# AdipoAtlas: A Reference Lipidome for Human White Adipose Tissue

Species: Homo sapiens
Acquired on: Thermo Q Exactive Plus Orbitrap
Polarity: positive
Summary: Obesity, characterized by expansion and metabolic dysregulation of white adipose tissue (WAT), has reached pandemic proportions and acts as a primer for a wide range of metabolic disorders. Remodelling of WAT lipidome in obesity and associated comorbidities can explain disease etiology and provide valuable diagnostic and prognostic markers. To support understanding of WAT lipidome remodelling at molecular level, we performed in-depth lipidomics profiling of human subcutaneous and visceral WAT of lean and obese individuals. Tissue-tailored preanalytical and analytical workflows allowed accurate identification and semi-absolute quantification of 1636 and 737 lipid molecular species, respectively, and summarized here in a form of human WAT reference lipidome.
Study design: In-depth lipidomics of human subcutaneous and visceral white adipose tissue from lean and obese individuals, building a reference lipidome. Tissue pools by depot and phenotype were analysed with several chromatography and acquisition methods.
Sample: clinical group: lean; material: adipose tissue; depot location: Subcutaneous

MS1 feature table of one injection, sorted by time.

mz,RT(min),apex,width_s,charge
118.087,0.97,1.6e6,11,-
367.207,0.97,1.6e6,9,-
455.936,0.97,1.5e6,5,3
514.637,0.97,1.4e6,6,3
422.882,0.97,1.4e6,4,-
557.346,0.97,1.4e6,6,-
302.196,0.97,1.3e6,8,-
421.751,0.97,1.3e6,8,2
441.260,0.97,1.2e6,4,-
359.210,0.97,1.2e6,9,-
451.215,0.97,1.2e6,6,-
507.794,0.97,1.2e6,6,-
164.128,0.97,1.2e6,8,-
337.700,0.97,1.2e6,5,-
399.738,0.97,1.2e6,7,-
359.713,0.97,1.1e6,7,-
335.685,0.97,1.1e6,6,-
657.385,0.97,1.1e6,8,-
487.791,0.97,1.1e6,9,-
551.820,0.97,1.1e6,7,-
530.281,0.97,1.1e6,9,-
487.800,0.97,1.1e6,9,-
461.745,0.97,1.1e6,5,-
549.798,0.97,9.9e5,3,-
485.781,0.97,9.7e5,7,-
692.834,0.97,9.6e5,4,-
567.299,0.97,9.1e5,4,-
505.771,0.97,8.9e5,5,-
463.768,0.97,8.8e5,9,-
410.856,0.97,8.7e5,4,-
107.967,0.97,8.5e5,5,-
593.824,0.97,8.5e5,5,-
531.325,0.97,8.4e5,8,-
490.869,0.97,8.4e5,4,-
383.214,0.97,8.3e5,10,-
140.105,0.97,8.2e5,6,-
495.241,0.97,8.1e5,8,-
613.341,0.97,8.0e5,6,-
592.318,0.97,7.7e5,8,-
595.846,0.97,7.6e5,8,-
388.716,0.97,7.4e5,4,-
532.297,0.97,7.3e5,5,-
718.913,0.97,6.9e5,3,-
381.726,0.97,6.7e5,5,-
386.740,0.97,6.6e5,11,-
617.859,0.97,6.3e5,5,-
350.196,0.97,6.3e5,10,-
488.270,0.97,6.3e5,11,-
403.157,0.97,5.8e5,5,-
492.634,0.97,5.2e5,5,-
428.249,0.98,5.7e6,9,1
692.406,0.98,5.3e6,8,1
402.233,0.98,5.3e6,10,-
694.422,0.98,5.1e6,8,2
566.889,0.98,5.1e6,4,-
273.117,0.98,4.7e6,9,-
349.183,0.98,4.3e6,6,1
586.834,0.98,4.0e6,5,2
114.067,0.98,3.9e6,10,-
465.286,0.98,3.9e6,9,2
401.262,0.98,3.9e6,9,2
527.661,0.98,3.6e6,7,3
346.707,0.98,2.8e6,9,2
481.281,0.98,2.8e6,9,-
490.286,0.98,2.8e6,9,-
405.195,0.98,2.7e6,7,-
736.432,0.98,2.6e6,8,1
401.724,0.98,2.5e6,4,2
565.283,0.98,2.5e6,5,1
433.204,0.98,2.5e6,5,-
326.709,0.98,2.4e6,10,2
547.320,0.98,2.3e6,8,2
591.346,0.98,2.2e6,7,2
389.178,0.98,2.2e6,6,-
379.711,0.98,2.1e6,5,2
674.886,0.98,2.1e6,4,2
534.312,0.98,2.0e6,9,-
556.860,0.98,1.9e6,4,-
357.698,0.98,1.9e6,5,-
407.189,0.98,1.8e6,5,-
578.338,0.98,1.8e6,9,-
653.335,0.98,1.7e6,5,-
348.722,0.98,1.7e6,9,-
780.458,0.98,1.6e6,6,-
354.895,0.98,1.6e6,4,-
243.942,0.98,1.6e6,5,-
569.315,0.98,1.6e6,5,-
696.438,0.98,1.5e6,8,-
465.778,0.98,1.5e6,6,-
770.850,0.98,1.4e6,4,-
370.736,0.98,1.4e6,6,-
445.288,0.98,1.3e6,8,-
622.364,0.98,1.3e6,7,-
666.391,0.98,1.3e6,7,-
529.313,0.98,1.3e6,7,3
445.750,0.98,1.2e6,5,-
486.254,0.98,1.2e6,9,-
410.729,0.98,1.2e6,5,-
443.765,0.98,1.2e6,6,-
574.307,0.98,1.1e6,8,-
586.363,0.98,1.1e6,4,3
364.225,0.98,1.1e6,7,-
253.066,0.98,1.1e6,7,-
467.763,0.98,1.0e6,4,-
483.758,0.98,1.0e6,5,-
599.390,0.98,1.0e6,8,-
154.097,0.98,1.0e6,9,-
449.222,0.98,9.7e5,7,-
710.417,0.98,9.7e5,7,-
527.785,0.98,9.6e5,7,-
242.925,0.98,9.5e5,6,-
696.899,0.98,9.2e5,4,2
679.398,0.98,9.1e5,6,-
838.838,0.98,9.0e5,4,-
297.092,0.98,9.0e5,7,-
611.325,0.98,8.8e5,4,-
618.333,0.98,8.7e5,8,-
697.361,0.98,8.6e5,6,-
760.821,0.98,8.4e5,3,-
442.228,0.98,8.3e5,10,-
554.328,0.98,8.1e5,9,2
571.687,0.98,8.0e5,8,-
576.341,0.98,7.7e5,8,-
447.262,0.98,7.6e5,10,-
740.464,0.98,7.5e5,9,-
673.913,0.98,7.3e5,7,-
247.115,0.98,7.1e5,4,-
532.315,0.98,6.6e5,5,-
539.268,0.98,6.6e5,5,-
450.261,0.98,6.6e5,9,-
355.712,0.98,6.5e5,6,-
636.344,0.98,6.4e5,9,-
325.195,0.98,6.3e5,9,-
553.830,0.98,5.8e5,5,-
447.184,0.98,5.8e5,5,-
754.443,0.98,5.7e5,4,-
824.484,0.98,5.6e5,6,-
452.278,0.99,5.2e6,8,2
246.206,0.99,3.1e6,8,-
477.231,0.99,2.4e6,5,-
569.333,0.99,2.3e6,7,2
345.152,0.99,2.2e6,6,-
104.107,0.99,1.7e6,9,-
204.123,0.99,1.6e6,8,-
323.181,0.99,1.6e6,9,-
411.234,0.99,1.2e6,9,-
243.685,0.99,1.2e6,7,-
341.181,0.99,1.0e6,8,-
510.302,0.99,9.3e5,7,-
437.756,0.99,8.6e5,8,-
467.301,0.99,8.4e5,10,-
589.312,0.99,8.3e5,4,-
571.811,0.99,8.3e5,4,-
171.063,0.99,7.4e5,10,-
615.837,0.99,6.1e5,4,-
192.123,0.99,6.0e5,7,-
134.118,0.99,5.9e5,7,-
335.222,1.00,4.8e6,9,2
379.249,1.00,4.7e6,9,-
384.223,1.00,3.3e6,10,-
327.201,1.00,3.1e6,10,-
652.411,1.00,2.9e6,8,1
423.275,1.00,2.5e6,9,2
487.299,1.00,2.4e6,7,-
521.257,1.00,2.2e6,6,1
301.126,1.00,2.1e6,7,-
386.238,1.00,2.0e6,9,-
137.046,1.00,1.5e6,13,-
377.726,1.00,1.2e6,7,-
455.259,1.00,1.2e6,7,-
323.170,1.00,1.1e6,9,-
304.696,1.00,1.1e6,7,-
132.077,1.00,1.1e6,10,-
203.089,1.00,9.2e5,8,-
424.933,1.00,8.0e5,8,-
406.236,1.00,8.0e5,8,-
279.144,1.00,7.9e5,10,-
412.746,1.00,7.7e5,10,-
106.087,1.00,7.2e5,8,-
279.155,1.00,7.0e5,10,-
417.719,1.00,6.5e5,5,-
184.108,1.00,6.1e5,9,-
163.096,1.00,6.1e5,9,-
330.212,1.00,6.0e5,6,-
487.389,1.00,5.5e5,8,-
488.291,1.00,5.3e5,11,-
357.236,1.01,5.2e6,10,1
270.155,1.01,5.1e6,11,1
297.154,1.01,3.0e6,10,-
421.761,1.01,3.0e6,9,-
368.720,1.01,2.7e6,8,2
340.197,1.01,1.9e6,10,-
324.694,1.01,1.7e6,9,-
150.104,1.01,1.7e6,8,-
162.112,1.01,1.6e6,9,-
367.196,1.01,1.1e6,9,-
187.058,1.01,1.1e6,8,-
371.228,1.01,1.1e6,8,-
403.237,1.01,1.1e6,8,-
215.089,1.01,1.0e6,6,-
